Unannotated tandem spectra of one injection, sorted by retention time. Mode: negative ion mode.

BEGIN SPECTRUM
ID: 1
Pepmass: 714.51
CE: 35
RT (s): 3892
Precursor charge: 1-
mass	Height [%]
279.16	100
277.21	52
255.18	45
452.19	29
280.24	18
278.29	12
256.24	7
453.22	5
459.23	4
671.22	4
END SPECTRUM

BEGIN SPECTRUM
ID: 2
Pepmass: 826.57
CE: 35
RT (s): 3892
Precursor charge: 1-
mass	Height [%]
766.16	100
767.33	28
764.26	24
780.33	3
END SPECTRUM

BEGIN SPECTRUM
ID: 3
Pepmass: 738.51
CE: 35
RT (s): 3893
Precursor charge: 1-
mass	Height [%]
279.19	100
476.17	19
280.33	18
477.32	4
277.15	3
692.54	2
END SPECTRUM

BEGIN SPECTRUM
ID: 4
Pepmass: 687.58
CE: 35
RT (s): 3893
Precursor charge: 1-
mass	Height [%]
641.59	100
642.58	26
END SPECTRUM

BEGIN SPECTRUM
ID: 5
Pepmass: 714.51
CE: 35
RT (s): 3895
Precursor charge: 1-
mass	Height [%]
279.24	100
277.24	54
255.18	52
452.27	26
278.33	14
280.33	11
256.22	7
453.24	7
671.09	4
459.13	4
END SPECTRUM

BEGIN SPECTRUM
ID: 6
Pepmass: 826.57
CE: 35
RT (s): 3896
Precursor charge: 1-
mass	Height [%]
766.34	100
767.36	30
764.30	26
765.57	19
END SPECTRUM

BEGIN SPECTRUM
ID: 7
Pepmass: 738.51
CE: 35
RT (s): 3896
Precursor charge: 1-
mass	Height [%]
279.20	100
476.19	19
280.32	16
477.17	5
669.09	2
692.87	2
END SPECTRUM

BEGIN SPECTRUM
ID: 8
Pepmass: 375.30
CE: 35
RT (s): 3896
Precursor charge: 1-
mass	Height [%]
329.05	100
329.87	87
330.92	72
375.23	42
358.17	27
276.12	19
219.16	18
306.87	17
241.98	16
357.08	14
END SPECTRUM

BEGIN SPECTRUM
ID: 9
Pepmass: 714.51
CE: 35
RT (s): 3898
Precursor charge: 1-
mass	Height [%]
279.20	100
277.16	51
255.21	44
452.21	20
280.26	14
278.15	11
256.14	7
453.37	6
434.19	3
670.94	3
END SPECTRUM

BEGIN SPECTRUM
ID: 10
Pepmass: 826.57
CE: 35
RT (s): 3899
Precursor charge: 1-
mass	Height [%]
766.37	100
764.33	30
767.29	27
765.55	25
780.48	2
END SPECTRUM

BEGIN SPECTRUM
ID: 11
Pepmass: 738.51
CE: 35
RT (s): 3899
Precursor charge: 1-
mass	Height [%]
279.16	100
476.21	14
280.28	13
668.53	3
477.32	3
690.43	2
END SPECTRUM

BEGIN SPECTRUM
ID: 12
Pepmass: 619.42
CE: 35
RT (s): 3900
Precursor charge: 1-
mass	Height [%]
550.81	100
551.75	67
601.28	64
391.11	63
255.34	50
573.93	49
528.96	47
363.22	32
482.77	23
483.67	21
END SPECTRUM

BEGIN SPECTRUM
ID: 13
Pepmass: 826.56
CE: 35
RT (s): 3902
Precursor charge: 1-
mass	Height [%]
766.33	100
767.30	29
764.30	29
765.50	22
279.32	2
END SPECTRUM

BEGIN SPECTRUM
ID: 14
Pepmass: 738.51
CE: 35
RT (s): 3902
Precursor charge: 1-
mass	Height [%]
279.16	100
280.16	21
476.12	13
477.19	3
277.23	3
690.86	2
END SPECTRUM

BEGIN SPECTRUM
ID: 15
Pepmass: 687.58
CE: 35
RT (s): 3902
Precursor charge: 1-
mass	Height [%]
641.52	100
642.52	30
END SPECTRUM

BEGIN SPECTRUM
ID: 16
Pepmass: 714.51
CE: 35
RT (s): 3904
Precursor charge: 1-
mass	Height [%]
279.19	100
277.11	53
255.18	42
452.16	24
280.27	19
278.17	9
256.33	6
474.23	4
453.23	3
460.15	3
END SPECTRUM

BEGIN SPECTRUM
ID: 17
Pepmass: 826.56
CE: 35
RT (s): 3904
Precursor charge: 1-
mass	Height [%]
766.39	100
764.34	30
765.60	27
767.31	24
780.41	2
END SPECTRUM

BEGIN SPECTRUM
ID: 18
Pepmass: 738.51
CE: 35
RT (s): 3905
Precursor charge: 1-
mass	Height [%]
279.16	100
280.16	14
476.15	11
458.22	4
277.00	3
477.25	2
END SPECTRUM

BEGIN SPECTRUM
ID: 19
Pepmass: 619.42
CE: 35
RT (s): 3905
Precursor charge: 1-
mass	Height [%]
255.36	100
573.66	81
391.17	62
483.76	56
409.15	55
549.57	29
363.21	28
464.79	28
209.10	27
576.27	24
END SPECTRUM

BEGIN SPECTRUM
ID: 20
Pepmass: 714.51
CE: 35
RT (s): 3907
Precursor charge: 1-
mass	Height [%]
279.13	100
277.20	43
255.28	37
452.08	18
280.22	14
256.23	8
453.01	5
END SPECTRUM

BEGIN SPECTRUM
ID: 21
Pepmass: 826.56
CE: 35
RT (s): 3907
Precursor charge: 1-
mass	Height [%]
766.30	100
764.29	29
767.31	28
765.49	22
279.15	2
780.02	2
END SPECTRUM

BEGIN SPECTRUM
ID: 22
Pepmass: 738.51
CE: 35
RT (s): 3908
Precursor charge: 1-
mass	Height [%]
279.16	100
476.17	16
280.22	16
477.26	3
458.17	2
277.24	2
END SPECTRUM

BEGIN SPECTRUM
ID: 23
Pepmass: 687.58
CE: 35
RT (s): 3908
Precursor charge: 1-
mass	Height [%]
641.55	100
642.53	32
END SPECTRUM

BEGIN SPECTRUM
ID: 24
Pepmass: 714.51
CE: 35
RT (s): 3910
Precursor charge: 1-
mass	Height [%]
279.23	100
277.16	55
255.24	45
452.17	34
280.35	20
278.28	11
453.24	8
256.31	4
458.21	3
461.16	3
END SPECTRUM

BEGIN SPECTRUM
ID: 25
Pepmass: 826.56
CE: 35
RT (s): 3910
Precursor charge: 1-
mass	Height [%]
766.34	100
767.44	27
764.29	24
765.42	16
779.36	2
END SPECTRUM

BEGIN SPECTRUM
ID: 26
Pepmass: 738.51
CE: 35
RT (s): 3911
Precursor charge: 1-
mass	Height [%]
279.16	100
280.23	16
476.18	14
668.98	4
477.15	4
277.19	3
600.32	2
458.23	2
692.78	2
691.52	2
END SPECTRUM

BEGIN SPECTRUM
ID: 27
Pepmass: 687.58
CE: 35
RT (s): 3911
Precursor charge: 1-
mass	Height [%]
641.51	100
642.59	30
END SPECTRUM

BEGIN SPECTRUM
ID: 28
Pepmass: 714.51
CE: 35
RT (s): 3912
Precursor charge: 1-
mass	Height [%]
279.18	100
277.27	49
255.22	41
452.12	27
280.12	20
278.37	16
256.27	6
453.12	5
668.31	3
434.32	3
END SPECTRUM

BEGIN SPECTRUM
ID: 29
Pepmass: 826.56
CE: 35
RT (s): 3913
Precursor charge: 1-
mass	Height [%]
766.35	100
764.36	30
767.43	26
765.49	19
780.41	2
END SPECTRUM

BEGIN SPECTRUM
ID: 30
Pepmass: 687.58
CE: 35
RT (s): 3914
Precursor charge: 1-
mass	Height [%]
641.52	100
642.55	30
END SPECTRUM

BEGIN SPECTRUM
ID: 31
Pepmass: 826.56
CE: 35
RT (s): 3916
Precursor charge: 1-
mass	Height [%]
766.36	100
764.32	31
767.44	30
765.49	22
779.28	3
END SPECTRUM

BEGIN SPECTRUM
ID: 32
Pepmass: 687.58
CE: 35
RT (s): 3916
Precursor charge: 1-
mass	Height [%]
641.46	100
642.50	33
END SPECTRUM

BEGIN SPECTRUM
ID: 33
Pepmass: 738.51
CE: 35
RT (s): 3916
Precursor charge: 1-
mass	Height [%]
279.20	100
280.17	12
476.21	10
477.29	3
676.24	3
692.93	2
END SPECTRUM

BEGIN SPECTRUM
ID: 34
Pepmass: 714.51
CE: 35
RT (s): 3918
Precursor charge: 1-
mass	Height [%]
279.17	100
277.12	52
255.24	47
452.19	30
280.31	15
278.11	11
256.34	7
453.24	5
459.38	4
434.22	3
END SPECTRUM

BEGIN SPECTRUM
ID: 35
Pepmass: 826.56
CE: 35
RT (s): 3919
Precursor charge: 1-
mass	Height [%]
766.30	100
764.33	31
765.52	28
767.32	25
279.23	2
END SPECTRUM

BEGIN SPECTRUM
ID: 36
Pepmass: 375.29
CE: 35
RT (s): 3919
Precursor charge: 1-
mass	Height [%]
330.06	100
307.06	63
328.91	61
330.90	51
305.93	41
356.41	33
239.05	33
359.75	24
332.69	21
234.23	17
END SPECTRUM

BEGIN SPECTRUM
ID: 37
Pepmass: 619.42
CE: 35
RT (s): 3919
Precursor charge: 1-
mass	Height [%]
573.97	100
483.87	74
482.52	63
362.99	58
255.26	52
551.01	50
573.35	49
409.08	37
391.07	34
467.03	31
END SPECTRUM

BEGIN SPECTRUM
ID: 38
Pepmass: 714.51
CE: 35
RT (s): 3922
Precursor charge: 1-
mass	Height [%]
279.21	100
255.19	45
277.17	42
452.15	33
280.27	17
278.34	13
256.33	5
453.36	5
459.18	4
671.04	3
END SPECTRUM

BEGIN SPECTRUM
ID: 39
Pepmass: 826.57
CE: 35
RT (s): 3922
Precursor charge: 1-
mass	Height [%]
766.32	100
767.34	32
764.31	26
765.50	19
END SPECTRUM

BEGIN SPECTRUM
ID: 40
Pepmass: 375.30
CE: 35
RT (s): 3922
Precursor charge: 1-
mass	Height [%]
330.72	100
331.79	45
329.62	38
328.70	30
306.73	22
318.16	13
357.36	11
319.06	10
375.19	10
145.02	9
END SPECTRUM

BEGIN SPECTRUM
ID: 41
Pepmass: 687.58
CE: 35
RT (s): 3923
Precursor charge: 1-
mass	Height [%]
641.51	100
642.59	33
END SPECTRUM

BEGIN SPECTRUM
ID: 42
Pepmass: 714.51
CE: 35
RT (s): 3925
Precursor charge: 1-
mass	Height [%]
279.17	100
277.21	53
255.21	50
452.15	32
280.20	16
278.21	8
453.19	7
256.19	6
459.23	4
671.02	3
END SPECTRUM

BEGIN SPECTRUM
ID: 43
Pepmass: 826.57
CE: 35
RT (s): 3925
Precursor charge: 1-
mass	Height [%]
766.33	100
767.36	27
764.34	26
765.43	16
779.05	2
END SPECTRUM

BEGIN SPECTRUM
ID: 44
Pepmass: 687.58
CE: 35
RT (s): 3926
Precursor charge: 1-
mass	Height [%]
641.53	100
642.63	29
END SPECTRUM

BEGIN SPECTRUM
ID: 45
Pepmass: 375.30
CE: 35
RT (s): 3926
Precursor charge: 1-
mass	Height [%]
328.49	100
330.07	70
331.03	69
329.36	29
290.89	29
306.03	24
320.24	22
331.88	20
289.86	19
220.57	17
END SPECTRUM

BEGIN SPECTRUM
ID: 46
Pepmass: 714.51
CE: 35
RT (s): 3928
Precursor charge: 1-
mass	Height [%]
279.19	100
255.16	48
277.20	45
452.16	23
280.24	13
278.16	12
256.24	5
459.22	5
434.30	3
671.02	3
END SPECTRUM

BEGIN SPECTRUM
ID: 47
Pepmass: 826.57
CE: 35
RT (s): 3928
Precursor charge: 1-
mass	Height [%]
766.40	100
764.29	31
767.37	30
765.56	19
279.26	2
END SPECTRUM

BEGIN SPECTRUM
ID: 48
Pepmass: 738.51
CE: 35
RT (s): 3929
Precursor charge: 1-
mass	Height [%]
279.14	100
280.19	17
476.19	14
276.98	3
458.19	3
281.14	2
477.31	2
END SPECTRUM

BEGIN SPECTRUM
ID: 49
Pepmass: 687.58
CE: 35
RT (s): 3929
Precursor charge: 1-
mass	Height [%]
641.52	100
642.65	26
END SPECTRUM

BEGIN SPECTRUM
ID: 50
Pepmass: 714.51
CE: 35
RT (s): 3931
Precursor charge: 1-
mass	Height [%]
279.16	100
255.14	59
277.13	57
452.15	27
280.15	19
278.15	10
453.21	6
256.27	6
459.23	5
694.11	3
END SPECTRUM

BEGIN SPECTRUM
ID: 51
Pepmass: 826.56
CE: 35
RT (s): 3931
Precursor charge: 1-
mass	Height [%]
766.34	100
767.36	29
764.31	24
765.54	19
779.23	2
780.69	2
END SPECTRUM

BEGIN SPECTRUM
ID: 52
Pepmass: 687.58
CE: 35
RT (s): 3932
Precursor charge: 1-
mass	Height [%]
641.48	100
642.47	26
END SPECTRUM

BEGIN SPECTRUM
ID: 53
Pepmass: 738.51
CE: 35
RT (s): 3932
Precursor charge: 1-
mass	Height [%]
279.18	100
280.16	18
476.08	14
477.20	4
277.28	4
600.78	2
END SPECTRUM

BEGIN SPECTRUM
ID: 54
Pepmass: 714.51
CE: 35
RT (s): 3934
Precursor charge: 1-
mass	Height [%]
279.14	100
277.16	54
255.20	47
452.13	28
280.26	16
278.09	12
256.28	6
453.09	6
670.96	3
459.41	3
END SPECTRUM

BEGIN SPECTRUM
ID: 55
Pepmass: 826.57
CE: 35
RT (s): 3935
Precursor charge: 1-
mass	Height [%]
766.30	100
767.34	31
764.31	24
765.35	13
279.25	3
779.31	2
END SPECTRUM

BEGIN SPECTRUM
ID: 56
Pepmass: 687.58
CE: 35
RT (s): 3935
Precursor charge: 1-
mass	Height [%]
641.53	100
642.61	30
END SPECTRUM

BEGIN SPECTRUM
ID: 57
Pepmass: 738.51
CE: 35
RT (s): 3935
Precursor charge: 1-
mass	Height [%]
279.17	100
476.19	17
280.22	16
477.32	4
277.17	3
458.11	3
692.59	3
END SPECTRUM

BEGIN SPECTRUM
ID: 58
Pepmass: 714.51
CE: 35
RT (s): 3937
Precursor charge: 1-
mass	Height [%]
279.22	100
277.21	47
255.26	44
452.08	30
280.27	18
278.33	14
256.18	6
453.26	5
459.31	3
667.14	3
END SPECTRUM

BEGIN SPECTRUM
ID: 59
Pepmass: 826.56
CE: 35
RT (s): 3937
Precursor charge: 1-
mass	Height [%]
766.35	100
764.31	30
767.45	22
765.46	20
779.54	3
END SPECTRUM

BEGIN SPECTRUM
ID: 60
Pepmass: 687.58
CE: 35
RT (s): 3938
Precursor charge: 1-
mass	Height [%]
641.52	100
642.59	30
END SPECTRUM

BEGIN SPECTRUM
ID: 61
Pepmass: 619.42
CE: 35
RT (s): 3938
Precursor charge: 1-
mass	Height [%]
573.91	100
551.00	50
363.14	27
572.69	25
391.16	19
337.21	17
560.48	16
437.09	16
525.95	15
483.80	13
END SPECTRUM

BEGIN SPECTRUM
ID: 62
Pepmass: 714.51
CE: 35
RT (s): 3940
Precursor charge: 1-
mass	Height [%]
279.13	100
277.13	54
255.16	46
452.17	25
280.13	17
278.12	10
256.16	7
459.10	4
453.18	4
434.14	3
END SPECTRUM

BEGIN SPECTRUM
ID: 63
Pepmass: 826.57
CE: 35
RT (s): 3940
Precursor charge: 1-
mass	Height [%]
766.37	100
767.33	33
764.32	31
765.63	28
779.53	3
279.30	2
END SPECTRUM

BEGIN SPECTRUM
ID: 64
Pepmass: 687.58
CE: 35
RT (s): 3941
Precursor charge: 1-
mass	Height [%]
641.46	100
642.61	32
END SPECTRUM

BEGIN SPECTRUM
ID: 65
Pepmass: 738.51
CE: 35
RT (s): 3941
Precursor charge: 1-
mass	Height [%]
279.25	100
476.14	11
280.23	10
477.15	3
692.77	2
END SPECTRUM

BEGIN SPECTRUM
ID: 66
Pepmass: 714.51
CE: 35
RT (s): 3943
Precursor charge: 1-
mass	Height [%]
279.20	100
277.12	45
255.22	37
452.24	27
280.19	17
278.18	11
256.33	6
453.26	6
434.36	2
458.28	2
END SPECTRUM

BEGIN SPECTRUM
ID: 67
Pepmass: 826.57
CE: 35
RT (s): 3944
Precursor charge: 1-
mass	Height [%]
766.39	100
764.26	28
767.39	26
765.51	16
779.37	4
END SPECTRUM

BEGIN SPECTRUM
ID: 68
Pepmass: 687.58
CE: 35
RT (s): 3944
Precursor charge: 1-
mass	Height [%]
641.48	100
642.47	29
END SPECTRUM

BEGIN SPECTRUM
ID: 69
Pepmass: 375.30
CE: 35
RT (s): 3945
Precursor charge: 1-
mass	Height [%]
330.90	100
328.71	61
330.13	35
357.28	26
239.04	24
122.07	22
341.83	20
333.00	18
358.12	14
354.31	14
END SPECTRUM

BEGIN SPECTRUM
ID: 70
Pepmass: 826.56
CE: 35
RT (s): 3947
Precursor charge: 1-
mass	Height [%]
766.38	100
764.37	31
765.62	30
767.36	27
779.98	3
END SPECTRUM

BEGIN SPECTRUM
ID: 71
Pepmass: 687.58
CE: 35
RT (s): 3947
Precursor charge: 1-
mass	Height [%]
641.51	100
642.60	27
END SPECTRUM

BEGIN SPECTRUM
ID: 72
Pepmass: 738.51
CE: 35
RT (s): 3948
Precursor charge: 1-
mass	Height [%]
279.20	100
476.21	13
280.20	10
477.31	3
277.18	3
458.20	2
670.19	2
600.33	2
END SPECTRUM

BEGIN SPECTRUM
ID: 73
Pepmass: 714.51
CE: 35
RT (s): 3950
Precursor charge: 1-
mass	Height [%]
279.19	100
277.17	50
255.20	46
452.07	27
280.26	15
278.20	13
256.22	8
453.26	7
459.21	3
458.01	3
END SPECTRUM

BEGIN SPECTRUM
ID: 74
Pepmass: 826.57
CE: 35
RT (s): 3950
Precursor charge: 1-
mass	Height [%]
766.32	100
764.25	31
767.36	30
765.48	21
END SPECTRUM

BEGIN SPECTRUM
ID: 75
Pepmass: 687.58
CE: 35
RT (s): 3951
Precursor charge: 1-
mass	Height [%]
641.55	100
642.54	32
END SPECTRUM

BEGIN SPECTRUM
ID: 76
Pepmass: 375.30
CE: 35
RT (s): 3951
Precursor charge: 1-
mass	Height [%]
330.91	100
329.96	44
332.68	37
328.73	28
289.14	24
355.02	24
305.96	20
359.24	20
299.08	17
357.28	17
END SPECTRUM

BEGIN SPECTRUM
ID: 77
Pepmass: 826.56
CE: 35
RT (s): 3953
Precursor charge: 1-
mass	Height [%]
766.27	100
767.29	27
764.22	26
765.25	15
779.32	4
780.39	2
END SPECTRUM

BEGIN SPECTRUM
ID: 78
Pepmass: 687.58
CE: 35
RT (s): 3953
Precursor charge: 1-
mass	Height [%]
641.52	100
642.55	33
END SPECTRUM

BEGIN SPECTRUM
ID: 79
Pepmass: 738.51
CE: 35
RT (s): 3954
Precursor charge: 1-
mass	Height [%]
279.14	100
476.20	22
280.15	15
277.38	4
477.16	3
458.32	3
END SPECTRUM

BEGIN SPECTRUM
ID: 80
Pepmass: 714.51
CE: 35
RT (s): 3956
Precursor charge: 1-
mass	Height [%]
279.26	100
277.21	53
255.19	42
452.15	30
280.29	14
256.25	9
453.27	8
278.23	7
460.25	4
253.21	3
END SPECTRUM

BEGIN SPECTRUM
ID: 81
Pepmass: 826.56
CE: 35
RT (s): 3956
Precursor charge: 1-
mass	Height [%]
766.34	100
764.33	32
765.45	23
767.42	21
END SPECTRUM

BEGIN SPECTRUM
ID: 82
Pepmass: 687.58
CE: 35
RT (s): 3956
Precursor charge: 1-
mass	Height [%]
641.51	100
642.56	29
END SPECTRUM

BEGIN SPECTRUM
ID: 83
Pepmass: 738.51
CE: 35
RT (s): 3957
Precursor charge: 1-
mass	Height [%]
279.19	100
476.24	15
280.26	12
277.19	3
458.11	3
END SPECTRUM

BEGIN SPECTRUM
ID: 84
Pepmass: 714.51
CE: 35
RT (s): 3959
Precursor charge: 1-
mass	Height [%]
279.16	100
277.16	56
255.19	49
452.18	29
278.42	16
280.20	13
256.32	8
453.24	6
459.27	3
667.84	3
END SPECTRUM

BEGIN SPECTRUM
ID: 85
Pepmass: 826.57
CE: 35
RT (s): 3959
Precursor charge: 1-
mass	Height [%]
766.34	100
767.28	38
764.32	32
765.51	27
779.28	2
END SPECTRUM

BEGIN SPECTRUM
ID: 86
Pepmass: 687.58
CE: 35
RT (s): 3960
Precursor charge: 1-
mass	Height [%]
641.51	100
642.54	29
END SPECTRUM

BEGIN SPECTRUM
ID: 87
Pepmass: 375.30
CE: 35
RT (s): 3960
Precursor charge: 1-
mass	Height [%]
328.62	100
329.96	84
306.58	76
330.75	72
375.32	42
332.32	38
355.03	27
319.11	23
290.90	23
238.78	22
END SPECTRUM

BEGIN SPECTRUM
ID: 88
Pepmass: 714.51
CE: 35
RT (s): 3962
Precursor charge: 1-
mass	Height [%]
279.22	100
277.15	55
255.31	52
452.29	32
280.20	19
278.31	16
256.21	7
453.34	5
281.31	4
667.35	2
END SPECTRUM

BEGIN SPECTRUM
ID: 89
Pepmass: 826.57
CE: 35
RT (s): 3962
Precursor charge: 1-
mass	Height [%]
766.37	100
764.27	29
765.59	29
767.35	28
779.40	3
END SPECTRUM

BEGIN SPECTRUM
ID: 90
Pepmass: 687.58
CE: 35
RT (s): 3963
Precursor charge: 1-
mass	Height [%]
641.51	100
642.62	28
END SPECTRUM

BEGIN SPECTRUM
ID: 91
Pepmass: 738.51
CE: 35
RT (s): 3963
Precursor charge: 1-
mass	Height [%]
279.15	100
476.20	15
280.22	14
277.24	3
692.85	3
477.38	2
END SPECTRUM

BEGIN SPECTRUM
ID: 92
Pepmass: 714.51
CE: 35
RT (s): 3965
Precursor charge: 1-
mass	Height [%]
279.24	100
277.14	56
255.28	49
452.23	28
280.21	23
278.39	14
256.31	11
459.15	6
453.26	5
671.00	4
END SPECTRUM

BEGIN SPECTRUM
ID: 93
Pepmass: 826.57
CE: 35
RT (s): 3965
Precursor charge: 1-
mass	Height [%]
766.33	100
767.37	34
764.21	28
765.56	21
779.63	3
END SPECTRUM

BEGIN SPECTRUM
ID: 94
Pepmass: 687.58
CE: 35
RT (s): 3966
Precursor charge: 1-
mass	Height [%]
641.49	100
642.45	30
END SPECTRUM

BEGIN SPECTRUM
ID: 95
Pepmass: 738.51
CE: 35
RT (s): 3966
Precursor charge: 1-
mass	Height [%]
279.26	100
476.20	19
280.30	17
477.27	5
277.27	3
458.15	2
END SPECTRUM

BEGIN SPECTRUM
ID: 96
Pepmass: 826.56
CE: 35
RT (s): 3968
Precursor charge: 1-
mass	Height [%]
766.34	100
764.29	32
767.41	27
765.31	17
779.28	3
END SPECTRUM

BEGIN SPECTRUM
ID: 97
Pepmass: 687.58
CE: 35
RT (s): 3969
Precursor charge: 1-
mass	Height [%]
641.56	100
642.55	27
END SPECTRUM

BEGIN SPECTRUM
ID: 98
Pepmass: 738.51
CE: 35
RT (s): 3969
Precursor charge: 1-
mass	Height [%]
279.15	100
280.26	19
476.26	16
669.05	4
477.26	4
277.24	3
693.93	3
END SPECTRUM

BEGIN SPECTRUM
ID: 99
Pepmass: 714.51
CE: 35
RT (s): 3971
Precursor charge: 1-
mass	Height [%]
279.20	100
255.29	46
277.17	44
452.24	24
280.26	17
278.22	11
256.21	5
668.26	3
453.30	3
476.24	3
END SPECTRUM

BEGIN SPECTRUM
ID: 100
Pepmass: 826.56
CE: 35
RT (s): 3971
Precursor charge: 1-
mass	Height [%]
766.34	100
764.27	27
767.33	22
765.52	17
780.33	3
END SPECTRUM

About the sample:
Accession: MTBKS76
